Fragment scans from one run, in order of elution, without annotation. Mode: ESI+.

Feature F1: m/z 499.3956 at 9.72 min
# major [>40%]
499.395
# minor [<10%]
491.773; 441.224; 398.252; 377.261; 271.140; 239.135; 224.105; 215.025; 210.124; 209.091; 184.991; 183.117; 60.896

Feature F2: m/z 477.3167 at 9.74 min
# major [>40%]
477.319; 258.185
# moderate [10-40%]
475.303; 395.183; 365.189; 311.318; 259.192; 259.160; 243.160; 214.136; 213.186; 153.057; 105.078; 95.095

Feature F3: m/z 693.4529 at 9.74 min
# major [>40%]
693.455
# moderate [10-40%]
691.446; 505.357; 484.378; 438.208
# minor [<10%]
690.365; 667.801; 656.389; 591.406; 563.200; 388.216; 321.252; 309.270; 215.150

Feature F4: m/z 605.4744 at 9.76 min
# major [>40%]
605.475; 603.406; 307.224
# moderate [10-40%]
602.454; 321.238; 308.227
# minor [<10%]
603.449; 561.372; 441.300; 308.267; 290.198; 279.166; 243.099; 111.125

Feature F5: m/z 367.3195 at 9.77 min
# major [>40%]
324.326; 109.110
# moderate [10-40%]
325.328; 272.875; 260.101; 254.870; 241.119; 184.171; 183.189; 166.161; 151.114; 147.930; 139.113; 93.083

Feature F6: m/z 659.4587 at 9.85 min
# major [>40%]
659.459
# moderate [10-40%]
599.439; 547.335
# minor [<10%]
600.442; 577.452; 466.338; 445.259; 443.323; 417.271; 381.277; 353.205; 334.122; 269.154; 99.054

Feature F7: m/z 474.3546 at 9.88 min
# major [>40%]
474.354; 362.230
# moderate [10-40%]
250.105; 149.029
# minor [<10%]
472.389; 471.319; 369.938; 364.240; 363.235; 360.209; 193.050; 163.070; 151.077; 144.985

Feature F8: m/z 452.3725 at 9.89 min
# major [>40%]
413.265
# moderate [10-40%]
414.267; 301.139
# minor [<10%]
431.274; 302.144; 210.114; 189.019; 182.119; 171.010; 155.113; 150.098; 137.125; 136.117; 122.101

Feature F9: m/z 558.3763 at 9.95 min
# major [>40%]
556.428; 556.421; 555.415; 499.364; 498.350; 448.266; 241.125; 189.115
# moderate [10-40%]
386.249; 334.184; 193.089; 188.111; 147.937; 135.121

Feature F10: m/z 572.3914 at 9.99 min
# major [>40%]
572.392
# moderate [10-40%]
512.370; 461.295; 460.269; 400.247; 266.140; 248.128; 175.115
# minor [<10%]
569.425; 337.218; 267.145; 247.105; 230.123; 220.135

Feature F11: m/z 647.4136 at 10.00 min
# major [>40%]
647.409; 645.420; 235.133
# moderate [10-40%]
645.490; 644.418; 643.525; 587.394; 537.303; 535.276; 325.158; 281.140; 263.131; 234.836; 95.093

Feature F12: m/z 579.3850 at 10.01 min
# major [>40%]
579.384; 577.368
# moderate [10-40%]
509.443; 465.311; 465.252; 349.175; 281.172; 241.140; 225.079
# minor [<10%]
523.329; 467.363; 413.263; 320.202; 199.149

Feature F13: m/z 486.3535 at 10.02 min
# major [>40%]
486.354; 374.230
# moderate [10-40%]
483.360; 375.238; 336.215; 333.280; 304.142; 262.103; 244.099; 237.147; 179.147; 157.104; 149.063; 106.093

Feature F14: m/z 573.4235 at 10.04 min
# major [>40%]
573.423
# moderate [10-40%]
461.300; 247.105; 241.070
# minor [<10%]
571.515; 377.252; 359.228; 331.244; 299.157; 248.091; 242.076; 202.127; 197.080; 177.094

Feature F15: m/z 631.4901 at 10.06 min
# major [>40%]
631.488; 333.239
# moderate [10-40%]
538.862; 520.009; 408.155; 380.244; 334.241; 326.180; 322.238; 321.238; 242.284; 237.907; 187.177; 124.090

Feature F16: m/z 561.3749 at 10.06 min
# major [>40%]
561.371; 559.509; 559.387
# moderate [10-40%]
493.163; 450.279; 449.250; 433.371; 359.174; 276.132; 266.227; 238.114; 237.112; 234.108; 223.944

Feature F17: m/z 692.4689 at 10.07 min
# major [>40%]
692.469
# moderate [10-40%]
690.523; 690.448; 689.513; 689.431; 633.446; 632.451; 610.458; 580.358; 520.328; 498.343; 366.197; 284.149; 87.053

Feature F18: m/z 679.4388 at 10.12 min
# major [>40%]
679.437; 677.413
# moderate [10-40%]
664.454; 619.416; 608.395; 607.386; 577.455; 552.327; 551.328; 477.313; 423.282; 363.259; 353.202; 237.077

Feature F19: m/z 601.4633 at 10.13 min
# major [>40%]
601.466
# minor [<10%]
549.408; 518.285; 497.371; 491.426; 487.306; 481.238; 421.268; 348.303; 345.209; 280.257; 177.086; 165.061; 161.106

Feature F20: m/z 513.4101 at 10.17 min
# major [>40%]
513.412
# minor [<10%]
511.726; 511.408; 353.176; 311.294; 257.261; 251.123; 249.130; 243.151; 210.998; 137.067; 132.018; 124.123; 90.083

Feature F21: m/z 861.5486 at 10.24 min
# major [>40%]
527.297; 471.234; 415.173
# moderate [10-40%]
861.545; 731.414; 675.347; 637.293; 619.282; 582.242; 581.234; 563.227; 528.301; 472.240; 416.178

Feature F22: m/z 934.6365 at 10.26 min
# major [>40%]
815.439; 805.478; 750.422; 749.423; 732.416; 694.364; 693.359; 675.341; 637.299; 528.301; 527.296; 471.232; 415.168; 184.073

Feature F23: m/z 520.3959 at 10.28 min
# major [>40%]
520.392; 250.145
# moderate [10-40%]
408.276; 296.147; 279.141; 278.141; 251.147; 237.114; 232.134; 209.122; 191.108; 181.124; 149.104
# minor [<10%]
236.130

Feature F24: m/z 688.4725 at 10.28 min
# major [>40%]
688.473
# moderate [10-40%]
686.448; 685.431; 576.345; 251.092
# minor [<10%]
686.783; 632.428; 628.448; 609.761; 309.154; 253.103; 223.100; 158.127; 87.049

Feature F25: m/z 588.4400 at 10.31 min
# major [>40%]
479.262; 309.201; 211.060; 177.092
# moderate [10-40%]
480.260; 419.243; 418.235; 337.234; 335.219; 267.120; 213.078; 195.068; 193.120; 165.058

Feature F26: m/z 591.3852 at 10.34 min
# major [>40%]
591.386
# moderate [10-40%]
532.364; 531.366; 479.258; 474.289; 419.239; 418.233; 310.312; 211.063
# minor [<10%]
589.416; 213.079; 193.049; 177.093; 165.058

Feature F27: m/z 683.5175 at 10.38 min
# major [>40%]
308.151
# moderate [10-40%]
628.444; 626.429; 574.334; 362.189; 309.153; 306.133; 290.137; 288.125; 280.156; 263.152; 262.145; 251.088; 244.133

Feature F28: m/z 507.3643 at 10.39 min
# major [>40%]
507.362
# moderate [10-40%]
469.316; 395.239; 121.859
# minor [<10%]
465.024; 460.167; 427.260; 386.258; 325.958; 304.243; 282.103; 249.258; 188.239; 133.111

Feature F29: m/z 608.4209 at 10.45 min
# major [>40%]
608.418; 606.404; 605.404; 547.398; 227.095; 225.077
# moderate [10-40%]
606.472; 545.378; 435.278; 433.251; 221.051; 207.072; 155.116; 148.053

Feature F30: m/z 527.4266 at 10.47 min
# major [>40%]
527.426
# moderate [10-40%]
279.269
# minor [<10%]
525.403; 525.341; 524.881; 523.306; 359.148; 342.271; 319.001; 232.133; 190.911; 158.966; 136.126; 107.060

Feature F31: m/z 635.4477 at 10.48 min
# major [>40%]
635.446; 633.427
# moderate [10-40%]
523.320
# minor [<10%]
633.503; 541.523; 522.313; 404.288; 306.020; 296.162; 290.030; 268.304; 267.142; 265.853; 254.282

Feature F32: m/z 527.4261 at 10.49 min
# major [>40%]
527.425
# moderate [10-40%]
525.417
# minor [<10%]
525.298; 403.333; 363.307; 362.989; 327.214; 315.099; 301.205; 299.084; 273.225; 184.888; 169.053; 160.040

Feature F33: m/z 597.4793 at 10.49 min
# major [>40%]
488.294; 264.122; 262.106
# moderate [10-40%]
595.463; 490.306; 489.295; 338.194; 282.134; 220.099; 218.125; 192.135; 190.125; 164.114; 150.096

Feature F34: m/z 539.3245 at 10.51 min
# major [>40%]
497.278
# moderate [10-40%]
499.278; 498.282; 463.960; 441.213; 398.461; 371.155; 366.163; 351.224; 311.135; 283.277; 282.229; 256.267; 90.989

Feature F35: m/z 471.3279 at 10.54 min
# major [>40%]
471.328
# moderate [10-40%]
469.380; 468.791; 428.247; 385.144; 362.229; 361.197; 309.197; 305.242; 281.149; 232.099; 211.093; 190.137; 120.088

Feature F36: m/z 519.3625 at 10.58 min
# major [>40%]
519.365
# moderate [10-40%]
517.372; 517.335; 516.360; 516.320; 462.356; 409.228; 407.237
# minor [<10%]
517.425; 351.302; 336.258; 286.254; 253.098; 133.104

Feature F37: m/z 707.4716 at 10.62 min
# major [>40%]
707.465; 705.448
# moderate [10-40%]
704.506; 704.457; 663.462; 647.521; 646.457; 595.349; 563.520; 482.218; 451.056; 431.106; 290.145; 162.996

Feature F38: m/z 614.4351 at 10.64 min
# major [>40%]
614.434
# moderate [10-40%]
612.391; 611.388; 584.826; 574.397; 503.316; 502.307; 391.214; 387.139; 353.235; 291.162; 221.041; 201.080; 195.099

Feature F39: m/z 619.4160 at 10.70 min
# major [>40%]
619.415
# moderate [10-40%]
616.573; 616.488; 591.358; 507.290; 503.404; 477.229; 313.152; 282.818; 277.170; 209.122; 180.109; 149.097; 140.068

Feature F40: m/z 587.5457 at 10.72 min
# major [>40%]
587.541
# moderate [10-40%]
585.854; 585.468; 505.362; 418.397; 332.242; 282.289; 281.288; 248.132; 202.138; 111.053
# minor [<10%]
550.580; 437.115; 261.123

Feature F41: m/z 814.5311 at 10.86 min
# major [>40%]
814.531; 812.544; 810.596; 87.052
# moderate [10-40%]
812.055; 811.595; 591.366; 253.873; 229.143; 207.999; 207.787; 203.133; 200.122; 184.071

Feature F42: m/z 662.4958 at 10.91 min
# major [>40%]
662.494
# moderate [10-40%]
552.352; 550.372; 448.339; 380.204
# minor [<10%]
495.269; 476.293; 440.235; 398.225; 336.225; 309.228; 288.199; 184.111; 136.126

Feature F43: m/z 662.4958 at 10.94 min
# major [>40%]
662.492; 660.483; 552.345
# moderate [10-40%]
550.372; 435.286; 352.209; 318.192; 288.131; 282.213; 270.143; 237.187; 173.151; 135.133; 93.081

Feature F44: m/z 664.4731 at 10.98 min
# major [>40%]
662.494
# moderate [10-40%]
664.481; 662.595; 552.353; 551.327; 550.375; 380.206; 367.243; 324.142; 215.141
# minor [<10%]
418.259; 417.235; 363.053; 95.091

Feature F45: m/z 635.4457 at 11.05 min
# major [>40%]
635.446; 633.431
# moderate [10-40%]
523.322; 521.310
# minor [<10%]
580.392; 524.323; 522.303; 477.459; 411.205; 282.219; 193.083; 171.077; 157.089; 134.023

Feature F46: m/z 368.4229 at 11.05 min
# major [>40%]
368.422
# moderate [10-40%]
324.325; 267.269; 242.283; 128.148; 123.121
# minor [<10%]
363.152; 331.330; 329.231; 325.323; 270.244; 197.120; 183.181; 85.107

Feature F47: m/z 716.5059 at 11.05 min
# major [>40%]
716.514
# moderate [10-40%]
501.322; 424.261; 415.285; 413.173; 411.345; 391.288; 335.222; 334.166; 227.096; 216.917; 210.080; 166.112; 140.964

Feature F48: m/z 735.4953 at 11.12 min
# major [>40%]
735.498; 733.485
# moderate [10-40%]
733.990; 675.476; 674.470; 590.540; 341.290; 340.287; 339.289; 255.089; 239.092; 195.103; 184.078
# minor [<10%]
731.520

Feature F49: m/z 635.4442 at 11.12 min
# major [>40%]
633.428
# moderate [10-40%]
635.444; 521.307
# minor [<10%]
577.373; 538.995; 523.318; 522.310; 521.569; 482.524; 447.232; 409.169; 372.169; 343.175; 198.156

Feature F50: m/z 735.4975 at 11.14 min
# major [>40%]
735.496; 733.482
# moderate [10-40%]
733.979; 732.542; 731.526; 340.290; 339.288; 309.294; 279.082; 257.106; 239.092; 237.082; 221.085; 184.079

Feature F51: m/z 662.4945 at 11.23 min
# major [>40%]
662.496
# moderate [10-40%]
550.373; 420.310
# minor [<10%]
660.580; 490.346; 457.302; 355.189; 311.294; 293.171; 261.082; 254.067; 238.966; 207.112; 179.105

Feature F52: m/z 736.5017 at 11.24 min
# major [>40%]
736.505; 733.478; 239.092
# moderate [10-40%]
734.484; 499.389; 480.340; 308.147; 297.095; 279.080; 193.089; 184.077; 151.075; 135.082; 87.049

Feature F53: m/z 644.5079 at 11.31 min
# major [>40%]
213.079
# moderate [10-40%]
642.462; 587.437; 543.652; 535.325; 456.338; 423.266; 342.777; 254.088; 214.082; 211.063; 193.058; 153.052; 145.094

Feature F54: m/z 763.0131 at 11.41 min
# major [>40%]
184.076
# moderate [10-40%]
760.540; 661.446; 429.280; 347.269; 343.220; 309.186; 277.170; 242.854; 235.160; 229.147; 206.141; 177.120; 158.970

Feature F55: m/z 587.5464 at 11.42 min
# major [>40%]
587.544
# moderate [10-40%]
585.320; 585.033; 580.790; 538.341; 488.323; 351.221; 320.874; 294.881; 233.212; 216.926; 157.127; 109.988; 95.056

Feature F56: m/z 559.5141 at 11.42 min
# major [>40%]
559.514
# moderate [10-40%]
557.440; 556.458; 516.318; 515.462; 515.309; 487.436; 434.933; 378.053; 309.242; 285.149; 234.952; 149.133; 135.012

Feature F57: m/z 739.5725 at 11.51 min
# major [>40%]
739.564; 308.148
# moderate [10-40%]
736.527; 736.472; 735.488; 735.443; 684.519; 438.292; 306.131; 262.144; 251.097; 244.130; 216.139; 145.095

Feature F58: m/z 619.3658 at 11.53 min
# major [>40%]
619.367
# moderate [10-40%]
617.482; 573.355; 562.842; 559.465; 418.346; 268.303; 267.262; 254.279; 244.849; 244.293; 226.091; 184.891; 176.975

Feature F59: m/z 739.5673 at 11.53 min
# major [>40%]
308.148; 251.094
# moderate [10-40%]
736.445; 576.426; 575.422; 326.166; 309.160; 306.140; 290.142; 287.184; 262.142; 201.185; 146.098; 91.065

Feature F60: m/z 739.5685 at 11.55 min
# major [>40%]
739.559; 736.457; 575.428; 308.149
# moderate [10-40%]
737.480; 684.522; 632.416; 576.419; 326.153; 309.149; 306.138; 288.121; 263.151; 262.141

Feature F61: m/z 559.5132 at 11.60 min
# major [>40%]
559.513
# moderate [10-40%]
557.436; 538.336; 523.456; 494.391; 469.462; 417.797; 353.273; 315.202; 312.891; 283.165; 206.889; 158.967; 139.035

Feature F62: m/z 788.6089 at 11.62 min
# major [>40%]
184.076
# moderate [10-40%]
788.611; 787.002; 606.550; 605.541; 185.077
# minor [<10%]
784.583; 267.268; 265.250; 254.998; 183.930; 157.126; 112.130; 104.112

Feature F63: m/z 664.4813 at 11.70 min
# major [>40%]
664.484; 662.465; 661.465; 551.352; 225.078
# moderate [10-40%]
662.244; 661.585; 629.360; 604.455; 223.127; 203.149; 157.134; 113.069; 87.049

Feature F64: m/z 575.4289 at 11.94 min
# major [>40%]
575.427
# moderate [10-40%]
573.361; 572.424; 572.381; 519.272; 466.324; 465.312; 463.307; 435.834; 351.185; 333.158; 293.300; 123.082; 109.116

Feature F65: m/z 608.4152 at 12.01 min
# major [>40%]
608.417
# moderate [10-40%]
605.397; 588.396; 465.347; 434.243; 226.224; 128.095; 87.049
# minor [<10%]
606.308; 594.400; 567.006; 412.873; 345.195; 189.172

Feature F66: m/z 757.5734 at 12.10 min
# major [>40%]
757.571
# moderate [10-40%]
755.652; 713.503; 587.427; 490.339; 409.261; 368.322; 367.320; 327.846; 211.753; 186.132; 158.969; 137.142; 121.121

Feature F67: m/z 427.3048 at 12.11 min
# major [>40%]
427.301
# moderate [10-40%]
425.329; 425.289; 385.223; 372.180; 371.170; 363.218; 358.150; 345.265; 311.293; 261.141; 226.945; 184.071; 148.010

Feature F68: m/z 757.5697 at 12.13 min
# major [>40%]
757.568
# moderate [10-40%]
515.381; 367.322; 365.301; 299.060; 262.201; 241.082; 229.141; 206.141; 184.077; 149.138; 148.954; 117.095
# minor [<10%]
544.377

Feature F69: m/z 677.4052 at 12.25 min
# major [>40%]
677.408
# moderate [10-40%]
490.295; 421.162; 389.084; 342.773; 304.997; 291.123; 289.196; 237.020; 208.897; 200.116; 175.040; 172.987; 131.049

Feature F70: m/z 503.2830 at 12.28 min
# major [>40%]
503.280
# moderate [10-40%]
501.366; 501.320; 471.299; 457.270; 427.314; 399.243; 333.099; 163.001; 140.050; 132.990; 124.096; 107.969; 96.930

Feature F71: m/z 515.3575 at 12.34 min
# major [>40%]
515.359
# moderate [10-40%]
513.418; 458.313; 427.289; 427.207; 383.129; 317.206; 283.091; 264.015; 228.115; 123.050; 109.109; 90.988; 80.957

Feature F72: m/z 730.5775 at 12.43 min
# major [>40%]
339.292
# moderate [10-40%]
728.471; 686.429; 646.954; 435.051; 370.341; 367.323; 340.285; 307.313; 226.954; 133.094; 123.127; 83.045; 82.084

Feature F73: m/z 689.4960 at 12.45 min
# major [>40%]
689.498
# moderate [10-40%]
687.054; 686.463; 686.158; 659.522; 628.763; 577.373; 535.496; 418.790; 304.979; 287.002; 218.141; 217.941; 117.093

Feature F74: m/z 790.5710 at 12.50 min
# major [>40%]
184.077
# moderate [10-40%]
790.583; 788.612; 763.510; 606.550; 605.546; 482.358; 337.225; 326.209; 312.969; 290.969; 216.926; 185.082; 135.005

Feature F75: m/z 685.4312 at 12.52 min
# major [>40%]
685.433; 683.431; 313.124; 239.055
# moderate [10-40%]
577.374; 400.193; 321.127; 291.114; 258.960; 211.067; 200.953; 185.995; 152.043; 124.092

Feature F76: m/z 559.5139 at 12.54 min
# major [>40%]
559.513
# moderate [10-40%]
557.374; 515.318; 371.238; 331.844; 282.179; 216.917; 209.081; 158.973; 148.990; 134.120; 109.112; 105.088; 87.053

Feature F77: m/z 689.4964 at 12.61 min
# major [>40%]
689.495
# moderate [10-40%]
686.443; 577.369; 529.884; 468.266; 451.099; 275.277; 216.923; 210.058; 178.127; 169.053; 115.146; 101.075; 85.120

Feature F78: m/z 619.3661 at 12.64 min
# major [>40%]
619.364
# moderate [10-40%]
617.412; 616.530; 515.324; 466.340; 358.978; 356.174; 348.240; 331.204; 320.938; 297.042; 245.945; 243.235; 184.891

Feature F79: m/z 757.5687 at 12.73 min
# major [>40%]
757.566; 367.313
# moderate [10-40%]
754.581; 753.554; 691.516; 501.808; 459.271; 368.317; 206.138; 200.128; 184.077; 177.120; 122.076; 101.101

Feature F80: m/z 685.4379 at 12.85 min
# major [>40%]
685.433; 577.379; 239.054
# moderate [10-40%]
630.083; 467.796; 465.252; 412.757; 347.112; 241.067; 226.955; 200.126; 172.978; 128.961; 111.087

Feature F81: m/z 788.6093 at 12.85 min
# major [>40%]
786.588; 184.075
# moderate [10-40%]
786.714; 785.552; 785.508; 776.843; 605.549; 488.257; 333.204; 308.923; 233.087; 218.921; 184.116; 124.094

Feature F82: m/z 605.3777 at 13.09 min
# major [>40%]
603.400; 538.388; 537.387
# moderate [10-40%]
603.877; 603.481; 563.291; 537.508; 529.391; 405.970; 331.238; 313.139; 287.060; 242.282; 178.099

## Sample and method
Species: Mus musculus
Acquired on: maXis
Extract: ethanol-water (9:1)
Health: healthy
Method: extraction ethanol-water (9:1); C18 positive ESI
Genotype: germ free
Sex: female
Dataset: 3D Germ Free and Specific Pathogen Free Mice
